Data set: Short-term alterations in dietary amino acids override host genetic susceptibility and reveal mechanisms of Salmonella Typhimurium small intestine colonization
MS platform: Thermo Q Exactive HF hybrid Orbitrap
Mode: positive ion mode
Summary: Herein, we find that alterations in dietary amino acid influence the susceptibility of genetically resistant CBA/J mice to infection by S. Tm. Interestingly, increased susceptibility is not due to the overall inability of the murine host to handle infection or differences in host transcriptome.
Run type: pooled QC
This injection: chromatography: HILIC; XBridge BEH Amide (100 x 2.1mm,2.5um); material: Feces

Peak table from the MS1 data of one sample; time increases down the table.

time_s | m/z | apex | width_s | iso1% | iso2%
587 | 358.2083 | 3.4e6 | 7 | 19 | 4
587 | 399.1444 | 1.5e6 | 6 | 15 | 5
588 | 286.1397 | 2.2e6 | 5 | 15 | -
588 | 359.2037 | 9.1e5 | 8 | 17 | -
588 | 257.1790 | 4.4e5 | 10 | - | -
589 | 319.1975 | 1.6e6 | 5 | 14 | -
589 | 285.1193 | 1.1e6 | 5 | 15 | -
589 | 474.2670 | 8.6e5 | 5 | 18 | -
589 | 456.7427 | 5.8e5 | 6 | 42 | -
589 | 337.1829 | 3.9e5 | 6 | - | -
590 | 422.2760 | 6.3e5 | 6 | 22 | -
590 | 347.1924 | 1.3e6 | 5 | 15 | -
590 | 479.7876 | 5.3e5 | 5 | 51 | -
590 | 755.3099 | 4.5e5 | 5 | 69 | -
591 | 487.3601 | 5.7e5 | 6 | 28 | -
591 | 337.1593 | 5.0e5 | 7 | - | -
591 | 175.1190 | 1.0e6 | 1 | - | -
592 | 684.2554 | 1.7e6 | 12 | 27 | 8
592 | 333.1880 | 7.8e5 | 6 | - | -
593 | 388.2916 | 4.4e5 | 5 | - | -
593 | 472.1660 | 5.7e5 | 18 | - | -
593 | 270.1195 | 2.5e6 | 6 | 13 | -
593 | 303.1774 | 1.6e6 | 5 | 11 | -
593 | 433.7401 | 4.9e5 | 6 | 14 | -
594 | 386.1667 | 5.3e5 | 6 | - | -
594 | 74.0964 | 3.2e6 | 33 | - | -
594 | 337.1593 | 6.7e5 | 5 | - | -
594 | 293.1818 | 4.5e5 | 15 | - | -
594 | 314.1457 | 8.5e5 | 7 | - | -
594 | 434.2605 | 4.5e5 | 5 | 23 | -
595 | 332.1927 | 2.8e6 | 5 | 16 | 7
595 | 517.2747 | 9.7e5 | 5 | 54 | -
596 | 663.3800 | 9.4e5 | 5 | 75 | -
596 | 376.1459 | 6.5e5 | 7 | 16 | -
597 | 337.1810 | 8.4e5 | 6 | 14 | -
597 | 405.2091 | 5.3e5 | 5 | - | -
597 | 344.1812 | 4.7e5 | 5 | 21 | 19
597 | 535.2930 | 7.3e5 | 5 | - | -
597 | 365.1052 | 6.0e5 | 5 | 13 | -
598 | 343.1233 | 1.3e6 | 5 | - | -
598 | 337.1836 | 8.5e5 | 12 | - | -
598 | 910.4411 | 4.8e5 | 5 | - | -
598 | 258.1742 | 6.7e5 | 5 | - | -
598 | 291.1492 | 5.6e5 | 5 | - | -
598 | 385.1828 | 5.6e5 | 4 | 16 | -
598 | 535.7946 | 4.6e5 | 5 | 38 | -
598 | 285.1193 | 1.1e6 | 5 | - | -
598 | 361.1827 | 8.1e5 | 7 | 17 | -
598 | 333.1768 | 6.1e5 | 7 | 21 | -
598 | 607.2967 | 4.0e5 | 5 | 29 | -
599 | 243.1088 | 1.7e6 | 5 | - | -
599 | 346.2084 | 6.7e5 | 5 | - | -
599 | 910.9423 | 5.8e5 | 4 | 18 | -
599 | 335.1560 | 5.6e5 | 18 | - | -
599 | 84.2924 | 4.4e5 | 17 | - | -
599 | 376.2189 | 4.0e5 | 8 | - | -
599 | 156.0769 | 1.2e6 | 9 | - | -
599 | 84.2916 | 8.9e5 | 17 | - | -
599 | 300.1190 | 4.2e5 | 28 | - | -
599 | 338.1690 | 1.9e6 | 13 | - | -
599 | 607.6310 | 4.4e5 | 3 | - | -
600 | 519.1920 | 2.0e6 | 5 | 25 | 7
600 | 205.1184 | 1.3e6 | 6 | - | -
601 | 305.1819 | 1.6e6 | 7 | 16 | -
601 | 563.7961 | 4.9e5 | 5 | 62 | -
601 | 271.1036 | 1.5e6 | 6 | - | -
601 | 130.0975 | 5.0e5 | 14 | - | -
602 | 536.2185 | 2.3e6 | 6 | 22 | -
602 | 488.2574 | 7.7e5 | 5 | 22 | -
602 | 303.1774 | 1.3e6 | 5 | - | -
602 | 265.1758 | 3.2e6 | 15 | 14 | -
602 | 349.2079 | 4.5e5 | 6 | - | -
602 | 267.1563 | 4.0e5 | 6 | - | -
603 | 431.2360 | 4.0e5 | 6 | - | -
603 | 377.2029 | 5.6e5 | 6 | 21 | -
603 | 390.2093 | 4.3e5 | 6 | 24 | -
604 | 487.3351 | 4.5e5 | 6 | - | -
604 | 351.1640 | 4.2e5 | 5 | 32 | -
604 | 244.1712 | 5.6e5 | 6 | - | -
604 | 251.1601 | 3.3e6 | 6 | - | -
604 | 337.1598 | 8.7e5 | 4 | - | -
605 | 360.1988 | 1.8e6 | 5 | 13 | -
605 | 276.1746 | 6.1e5 | 8 | - | -
605 | 388.2916 | 1.9e6 | 6 | - | -
605 | 194.6497 | 7.3e5 | 6 | - | -
606 | 359.2286 | 5.8e5 | 8 | 19 | -
606 | 310.1630 | 4.1e5 | 2 | - | -
606 | 684.2554 | 3.0e6 | 5 | 26 | -
606 | 362.2032 | 7.0e5 | 6 | 17 | -
606 | 309.1550 | 4.2e5 | 4 | - | -
607 | 360.1764 | 4.4e5 | 4 | - | -
607 | 689.2108 | 4.2e5 | 4 | 37 | -
607 | 543.2702 | 8.3e5 | 5 | 66 | -
608 | 337.1862 | 5.8e5 | 13 | - | -
608 | 84.0812 | 3.9e5 | 8 | - | -
608 | 401.0607 | 2.4e6 | 5 | - | -
608 | 310.1630 | 4.7e5 | 3 | - | -
608 | 74.0964 | 3.2e6 | 27 | - | -
609 | 347.1671 | 6.4e5 | 6 | 15 | -
609 | 309.1555 | 5.8e5 | 7 | - | -
609 | 309.1760 | 4.7e5 | 10 | - | -
610 | 539.3299 | 1.4e6 | 5 | 26 | 4
610 | 319.1722 | 7.0e5 | 5 | 15 | -
610 | 310.1630 | 5.6e5 | 1 | - | -
610 | 389.2141 | 1.1e6 | 6 | - | -
610 | 404.2138 | 5.4e5 | 7 | 21 | -
610 | 84.0812 | 4.9e5 | 3 | - | -
611 | 311.1696 | 9.3e5 | 16 | 18 | -
612 | 310.1631 | 5.9e5 | 2 | - | -
612 | 617.3239 | 5.4e5 | 9 | - | -
612 | 77.2899 | 5.6e5 | 16 | - | -
613 | 289.1618 | 9.2e5 | 5 | 13 | -
613 | 273.1444 | 7.6e5 | 16 | - | -
613 | 494.7332 | 4.8e5 | 4 | - | -
613 | 291.1550 | 2.2e6 | 16 | - | -
613 | 332.1927 | 1.7e6 | 5 | 17 | -
613 | 156.0768 | 7.7e5 | 14 | - | -
614 | 595.3246 | 8.6e5 | 4 | 55 | -
614 | 604.3049 | 4.5e5 | 6 | - | -
614 | 346.1832 | 4.2e5 | 6 | 18 | -
614 | 331.1474 | 7.6e5 | 14 | 15 | -
615 | 206.1269 | 4.2e5 | 5 | - | -
615 | 383.2399 | 5.7e5 | 7 | - | -
616 | 279.6771 | 9.4e5 | 6 | 21 | -
616 | 310.1631 | 4.6e5 | 5 | - | -
616 | 241.0311 | 2.2e6 | 6 | 7 | 10
616 | 447.2197 | 5.0e5 | 5 | - | -
616 | 391.1934 | 4.3e5 | 15 | - | -
616 | 411.2461 | 7.0e5 | 6 | 23 | -
617 | 118.0862 | 8.6e5 | 78 | - | -
617 | 390.1982 | 6.0e5 | 5 | - | -
617 | 308.1816 | 1.8e6 | 10 | - | -
617 | 572.2423 | 1.2e6 | 5 | 23 | 5
617 | 376.2189 | 7.3e5 | 4 | 12 | -
618 | 319.1611 | 1.7e6 | 6 | 14 | 3
618 | 291.1662 | 1.4e6 | 4 | 14 | -
618 | 335.1923 | 8.5e5 | 4 | 14 | -
618 | 175.1191 | 6.9e5 | 3 | - | -
618 | 363.1872 | 1.2e6 | 7 | 16 | -
619 | 475.2259 | 5.3e5 | 3 | 17 | -
619 | 846.3081 | 5.4e5 | 8 | - | -
619 | 110.0086 | 2.8e6 | 1 | - | -
620 | 128.0192 | 1.7e6 | 1 | - | -
620 | 851.2648 | 4.9e5 | 2 | 30 | -
620 | 689.2111 | 4.1e5 | 2 | 25 | -
621 | 112.0061 | 3.1e6 | 1 | - | -
621 | 114.0036 | 2.4e6 | 2 | - | -
622 | 318.1770 | 6.4e5 | 6 | - | -
622 | 243.0003 | 7.8e5 | 10 | - | -
622 | 116.0011 | 5.4e5 | 12 | - | -
622 | 114.0036 | 3.3e6 | 2 | - | -
622 | 82.5376 | 2.7e6 | 3 | - | -
622 | 73.5318 | 1.1e6 | 4 | - | -
623 | 146.0299 | 6.4e5 | 12 | - | -
623 | 351.2061 | 6.1e5 | 4 | 32 | -
623 | 132.0142 | 5.8e5 | 12 | - | -
623 | 309.9743 | 4.6e5 | 10 | - | -
623 | 337.9692 | 1.8e6 | 10 | 38 | 43
623 | 94.0453 | 1.5e6 | 7 | - | -
623 | 129.0200 | 1.0e6 | 8 | - | -
623 | 355.9797 | 6.8e5 | 9 | 33 | 42
623 | 170.0467 | 6.1e5 | 12 | - | -
623 | 423.9546 | 5.7e5 | 9 | - | -
623 | 378.9958 | 5.5e5 | 10 | - | -
623 | 685.2589 | 5.2e5 | 5 | 30 | -
623 | 268.9478 | 4.3e5 | 9 | - | -
623 | 241.9996 | 3.4e6 | 11 | - | -
623 | 225.9866 | 1.7e6 | 10 | - | -
623 | 224.9898 | 1.4e6 | 11 | - | -
623 | 243.9972 | 9.4e5 | 10 | - | -
623 | 182.9625 | 8.3e5 | 10 | - | -
623 | 689.1974 | 5.2e5 | 4 | 38 | 14
623 | 200.9731 | 5.0e5 | 10 | 20 | -
623 | 296.9427 | 4.8e5 | 9 | - | -
624 | 684.2554 | 1.8e6 | 6 | - | -
624 | 115.0043 | 4.6e5 | 4 | - | -
624 | 171.0434 | 6.4e5 | 12 | - | -
624 | 83.5363 | 4.4e5 | 11 | - | -
624 | 157.0278 | 7.0e5 | 6 | - | -
624 | 156.0310 | 6.5e5 | 12 | - | -
624 | 153.0394 | 5.5e5 | 8 | - | -
625 | 202.9971 | 2.0e6 | 1 | - | -
626 | 109.0246 | 6.2e5 | 11 | - | -
626 | 114.0036 | 3.3e6 | 4 | 3 | -
626 | 130.0169 | 1.2e6 | 12 | - | -
627 | 283.0261 | 5.9e5 | 10 | - | -
628 | 161.9706 | 5.1e5 | 6 | - | -
628 | 244.0237 | 5.8e5 | 6 | 13 | -
628 | 206.9922 | 4.0e5 | 6 | 16 | 23
628 | 82.0143 | 1.3e6 | 12 | - | -
628 | 384.9521 | 4.4e5 | 5 | - | -
629 | 316.9774 | 1.6e6 | 6 | - | -
629 | 221.0078 | 6.4e5 | 6 | - | -
629 | 347.1673 | 5.3e5 | 6 | 17 | -
629 | 82.5376 | 2.8e6 | 5 | - | -
629 | 73.5318 | 1.1e6 | 7 | - | -
629 | 445.1152 | 5.7e5 | 12 | - | -
629 | 318.9749 | 4.7e5 | 6 | 16 | 16
629 | 333.1324 | 3.9e5 | 14 | - | -
629 | 123.0403 | 2.7e6 | 11 | - | -
629 | 192.0618 | 7.5e5 | 11 | - | -
629 | 125.0379 | 4.3e5 | 10 | - | -
629 | 94.0454 | 1.6e6 | 4 | - | -
630 | 331.1349 | 2.6e6 | 15 | 12 | -
630 | 522.2029 | 1.2e6 | 10 | 25 | 6
630 | 319.1611 | 4.9e5 | 7 | - | -
631 | 252.1631 | 6.1e5 | 6 | 22 | -
633 | 616.3180 | 5.4e5 | 6 | - | -
633 | 169.0459 | 1.6e6 | 2 | - | -
633 | 310.1631 | 4.2e5 | 3 | - | -
634 | 118.0862 | 7.6e5 | 2 | - | -
635 | 309.1548 | 8.4e5 | 3 | - | -
635 | 348.1877 | 5.6e5 | 5 | 18 | -
636 | 310.1633 | 8.4e5 | 3 | - | -
636 | 74.0964 | 3.0e6 | 4 | - | -
636 | 990.0014 | 5.0e5 | 5 | 112 | -
636 | 349.1716 | 4.1e5 | 5 | 17 | -
637 | 291.1551 | 2.0e6 | 8 | - | -
637 | 218.1864 | 8.6e5 | 8 | - | -
637 | 273.1445 | 1.5e6 | 8 | 14 | -
637 | 77.2899 | 8.6e5 | 8 | - | -
637 | 77.2906 | 4.1e5 | 8 | - | -
639 | 118.0862 | 8.5e5 | 10 | - | -
639 | 846.3083 | 7.2e5 | 6 | 34 | -
639 | 617.3238 | 4.7e5 | 4 | 25 | -
639 | 479.2900 | 1.8e6 | 6 | 51 | -
639 | 331.1474 | 1.2e6 | 7 | 15 | -
639 | 365.2094 | 4.4e5 | 6 | - | -
639 | 353.2182 | 1.3e6 | 6 | 19 | -
640 | 293.1356 | 2.3e6 | 9 | - | -
640 | 584.8014 | 1.1e6 | 5 | 56 | -
640 | 472.7839 | 2.6e6 | 6 | 7 | -
640 | 156.5927 | 7.0e5 | 1 | - | -
641 | 309.1564 | 4.1e5 | 3 | - | -
641 | 422.2244 | 4.0e5 | 6 | 22 | -
641 | 156.5927 | 1.3e6 | 1 | - | -
643 | 434.2133 | 2.0e6 | 6 | 19 | 3
643 | 410.2132 | 7.1e5 | 9 | - | -
644 | 214.6401 | 4.0e5 | 8 | - | -
644 | 156.5927 | 1.8e6 | 2 | 17 | -
644 | 325.1604 | 6.7e5 | 7 | - | -
645 | 156.5927 | 2.0e6 | 1 | - | -
645 | 516.3254 | 5.3e5 | 7 | - | -
645 | 329.2182 | 2.0e6 | 7 | 17 | -
645 | 258.6663 | 8.3e5 | 8 | 24 | -
646 | 383.2288 | 1.8e6 | 10 | 19 | -
646 | 381.2243 | 1.4e6 | 8 | - | -
646 | 175.1191 | 8.9e5 | 7 | 6 | -
646 | 76.0275 | 5.0e5 | 1 | - | -
646 | 357.2243 | 1.8e6 | 5 | 21 | -
646 | 393.7201 | 3.9e5 | 7 | - | -
646 | 76.0267 | 3.4e6 | 1 | - | -
646 | 97.0286 | 1.1e6 | 2 | - | -
647 | 328.1389 | 6.3e5 | 7 | - | -
647 | 741.3036 | 4.4e5 | 5 | - | -
647 | 338.1748 | 1.3e6 | 16 | 13 | -
647 | 342.1394 | 5.5e5 | 5 | 13 | -
647 | 325.1128 | 2.9e6 | 6 | - | -
647 | 687.2635 | 2.0e6 | 5 | - | -
647 | 85.0288 | 2.0e6 | 3 | 5 | -
647 | 259.1583 | 1.9e6 | 5 | 23 | -
647 | 97.0286 | 1.6e6 | 1 | 7 | -
647 | 76.1382 | 1.3e6 | 5 | - | -
647 | 171.0614 | 8.7e5 | 6 | - | -
647 | 690.2144 | 7.4e5 | 11 | - | -
647 | 278.1234 | 7.1e5 | 12 | 17 | -
647 | 127.0389 | 7.0e5 | 5 | - | -
647 | 523.2064 | 6.7e5 | 6 | - | -
647 | 343.1234 | 5.4e5 | 6 | 17 | -
647 | 462.2382 | 4.7e5 | 5 | 66 | -
647 | 171.0638 | 4.4e5 | 5 | 16 | -
647 | 1008.3609 | 4.0e5 | 7 | 49 | -
647 | 303.2026 | 4.0e5 | 6 | - | -
647 | 385.1464 | 4.0e5 | 5 | 21 | -
648 | 282.1183 | 6.7e5 | 7 | 13 | -
648 | 156.0769 | 7.7e5 | 14 | - | -
648 | 200.6370 | 6.0e5 | 7 | 17 | -
648 | 280.1391 | 5.4e5 | 8 | 16 | -
649 | 689.2110 | 2.5e6 | 12 | - | -
649 | 667.2290 | 2.0e6 | 9 | 32 | -
649 | 97.0286 | 1.9e6 | 4 | - | -
649 | 465.2744 | 1.7e6 | 6 | 53 | -
649 | 163.0601 | 1.3e6 | 5 | - | -
649 | 145.0496 | 8.6e5 | 6 | 7 | -
649 | 504.1922 | 6.6e5 | 6 | 25 | -
649 | 481.2141 | 5.1e5 | 7 | 23 | -
649 | 268.1026 | 4.8e5 | 6 | - | -
649 | 649.2181 | 4.5e5 | 6 | - | -
649 | 488.1691 | 7.7e5 | 5 | 23 | -
649 | 116.0705 | 5.0e5 | 35 | - | -
649 | 494.2644 | 4.1e5 | 4 | 64 | -
649 | 85.0289 | 1.5e6 | 2 | - | -
649 | 846.3081 | 7.1e5 | 8 | 36 | 13
650 | 596.2774 | 2.0e6 | 10 | 25 | -
650 | 400.2666 | 6.8e5 | 8 | 23 | -
650 | 479.2719 | 6.2e5 | 5 | 61 | -
650 | 475.7006 | 4.6e5 | 2 | 41 | -
651 | 76.0267 | 3.1e6 | 1 | - | -
651 | 394.1834 | 6.1e5 | 6 | - | -
651 | 142.5896 | 6.0e5 | 3 | - | -
651 | 76.0270 | 2.4e6 | 1 | - | -
651 | 480.1824 | 9.9e5 | 11 | - | -
651 | 76.0276 | 5.7e5 | 1 | - | -
651 | 493.2931 | 4.7e5 | 5 | 46 | -
652 | 427.2287 | 4.3e5 | 7 | 24 | -
652 | 486.7869 | 4.8e5 | 5 | - | -
653 | 366.1871 | 1.1e6 | 12 | 19 | -
653 | 74.0964 | 2.8e6 | 8 | - | -
653 | 391.7295 | 1.4e6 | 7 | 38 | -
653 | 486.2853 | 1.1e6 | 5 | 32 | -
653 | 370.0737 | 5.1e5 | 7 | - | -
654 | 372.2605 | 1.9e6 | 8 | 19 | -
654 | 437.2242 | 1.7e6 | 9 | - | -
654 | 414.7142 | 2.8e6 | 5 | 42 | -
655 | 776.8218 | 9.8e5 | 5 | 70 | -
655 | 355.2087 | 1.4e6 | 7 | - | -
656 | 429.2820 | 5.4e5 | 7 | 24 | -
656 | 162.0762 | 5.4e5 | 3 | - | -
656 | 443.2976 | 6.4e5 | 8 | 26 | -
657 | 245.1609 | 7.5e5 | 5 | 21 | -
657 | 473.3081 | 6.6e5 | 7 | - | -
657 | 489.3143 | 5.9e5 | 6 | 24 | -
657 | 237.1578 | 4.1e5 | 7 | 26 | -
658 | 423.2084 | 1.0e6 | 20 | - | -
658 | 118.0862 | 8.7e5 | 16 | - | -
658 | 204.1708 | 4.6e5 | 13 | - | -
659 | 331.2199 | 7.0e5 | 6 | - | -
659 | 166.1138 | 1.3e6 | 4 | - | -
660 | 396.1976 | 4.0e5 | 10 | 18 | -
661 | 450.2081 | 1.5e6 | 5 | - | -
661 | 567.7797 | 1.1e6 | 5 | 55 | -
661 | 74.0964 | 2.8e6 | 8 | - | -
662 | 404.2615 | 4.0e5 | 6 | - | -
663 | 385.2193 | 9.8e5 | 6 | 17 | -
664 | 346.2448 | 8.7e5 | 7 | 16 | -
664 | 524.2564 | 4.7e5 | 19 | - | -
665 | 412.2303 | 5.5e5 | 6 | - | -
666 | 413.2132 | 7.0e5 | 11 | - | -
666 | 452.2238 | 6.0e5 | 8 | 21 | -
666 | 74.0965 | 2.6e6 | 3 | - | -
666 | 310.1923 | 1.3e6 | 6 | 31 | -
666 | 727.2877 | 9.1e5 | 5 | 67 | -
666 | 152.1107 | 5.0e5 | 7 | 13 | -
666 | 162.0762 | 6.1e5 | 10 | - | -
667 | 74.0964 | 2.8e6 | 5 | - | -
667 | 167.0129 | 8.5e5 | 6 | - | -
667 | 118.0862 | 8.2e5 | 10 | - | -
667 | 493.2003 | 6.7e5 | 9 | 21 | -
667 | 341.1932 | 4.0e5 | 3 | 17 | -
667 | 84.9601 | 1.6e6 | 1 | - | -
668 | 527.1583 | 5.5e5 | 2 | 19 | -
668 | 522.2029 | 4.8e5 | 5 | 20 | -
668 | 74.0964 | 2.7e6 | 1 | - | -
669 | 129.1386 | 5.5e5 | 16 | - | -
669 | 162.0761 | 5.6e5 | 2 | - | -
670 | 74.0964 | 2.8e6 | 5 | - | -
670 | 129.1385 | 6.7e5 | 2 | - | -
671 | 90.5262 | 1.2e6 | 3 | - | -
671 | 385.9019 | 1.3e6 | 5 | 9 | -
672 | 185.0235 | 1.7e6 | 7 | - | -
672 | 90.5262 | 1.1e6 | 4 | - | -
672 | 273.9546 | 9.5e5 | 6 | 6 | -
672 | 171.0078 | 7.5e5 | 7 | 4 | -
672 | 81.5211 | 7.3e5 | 6 | - | -
672 | 129.1386 | 6.9e5 | 7 | 11 | -
672 | 162.0762 | 5.9e5 | 6 | - | -
672 | 596.1707 | 5.3e5 | 4 | 54 | -
672 | 129.9811 | 1.5e6 | 5 | 2 | -
672 | 344.8754 | 1.3e6 | 6 | - | -
672 | 232.9282 | 8.4e5 | 6 | 4 | -
672 | 147.1686 | 5.5e5 | 5 | - | -
672 | 88.9530 | 4.3e5 | 8 | - | -
672 | 296.9707 | 8.8e5 | 6 | 10 | -
672 | 129.9792 | 7.4e5 | 5 | 5 | -
673 | 474.8334 | 8.7e5 | 7 | - | -
673 | 97.9915 | 6.0e5 | 7 | - | -
673 | 1008.3610 | 4.0e5 | 4 | 39 | -
673 | 509.1656 | 5.6e5 | 17 | 24 | -
675 | 90.5262 | 8.4e5 | 3 | - | -
675 | 243.6555 | 6.1e5 | 7 | 22 | -
676 | 74.0964 | 2.6e6 | 3 | - | -
676 | 162.0762 | 5.4e5 | 3 | - | -
679 | 74.0964 | 2.5e6 | 1 | - | -
680 | 118.0862 | 8.1e5 | 10 | - | -
680 | 74.0964 | 2.6e6 | 2 | - | -
681 | 84.9602 | 2.5e6 | 1 | - | -
681 | 74.0964 | 2.4e6 | 1 | - | -
682 | 162.0762 | 5.8e5 | 4 | - | -
682 | 332.2292 | 4.1e5 | 8 | - | -
682 | 493.2006 | 1.9e6 | 6 | 19 | 4
684 | 74.0964 | 2.7e6 | 2 | - | -
685 | 846.3084 | 6.4e5 | 9 | - | -
686 | 125.9863 | 3.4e6 | 3 | - | -
686 | 74.0964 | 2.6e6 | 2 | - | -
687 | 146.1653 | 1.6e6 | 2 | - | -
688 | 74.0964 | 2.4e6 | 2 | - | -
688 | 167.0130 | 1.3e6 | 2 | - | -
689 | 125.9863 | 2.7e6 | 2 | - | -
689 | 447.2563 | 5.7e5 | 8 | - | -
690 | 74.0964 | 2.5e6 | 3 | - | -
